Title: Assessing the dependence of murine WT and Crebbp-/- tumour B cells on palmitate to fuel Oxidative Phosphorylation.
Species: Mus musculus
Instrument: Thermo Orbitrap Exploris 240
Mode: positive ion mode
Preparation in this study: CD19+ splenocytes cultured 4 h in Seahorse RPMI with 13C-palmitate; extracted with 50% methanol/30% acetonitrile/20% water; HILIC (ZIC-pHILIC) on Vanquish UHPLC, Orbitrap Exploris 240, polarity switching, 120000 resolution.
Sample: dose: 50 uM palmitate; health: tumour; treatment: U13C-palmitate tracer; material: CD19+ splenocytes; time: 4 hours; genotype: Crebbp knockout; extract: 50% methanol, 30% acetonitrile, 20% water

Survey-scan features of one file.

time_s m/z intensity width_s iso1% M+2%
6 98.071 3.5e5 4 - -
6 85.076 2.2e5 4 - -
6 103.087 1.7e5 4 - -
6 124.087 1.0e5 5 - -
6 195.123 8.1e4 27 - -
8 164.143 6.5e5 14 - -
8 212.090 1.9e5 7 - -
19 122.097 5.9e5 12 - -
19 212.089 2.0e5 4 - -
21 213.101 7.8e4 23 - -
30 122.097 5.9e5 4 - -
32 112.087 1.1e6 14 - -
32 85.076 1.0e6 4 - -
32 194.085 8.7e5 19 - -
32 103.087 6.4e5 4 - -
32 98.071 4.8e5 4 - -
32 124.087 1.7e5 5 - -
32 101.071 1.1e5 4 - -
34 212.089 2.2e5 33 - -
35 164.143 6.6e5 31 - -
36 212.090 2.2e5 12 - -
39 122.097 6.6e5 12 - -
40 147.092 9.0e5 30 - -
42 85.076 8.9e5 6 - -
42 103.087 6.1e5 4 - -
42 98.071 5.0e5 4 - -
42 124.087 2.6e5 6 - -
47 150.128 4.8e5 51 - -
47 183.194 1.0e5 43 - -
47 339.170 6.6e4 11 - -
51 175.123 1.2e6 4 - -
55 112.087 1.1e6 33 - -
55 95.061 7.3e5 26 - -
55 182.190 7.2e5 45 - -
56 85.076 8.9e5 5 - -
56 164.143 6.8e5 11 - -
56 103.087 6.2e5 4 - -
56 98.071 3.2e5 4 - -
56 101.071 1.4e5 4 - -
56 140.082 6.3e4 9 - -
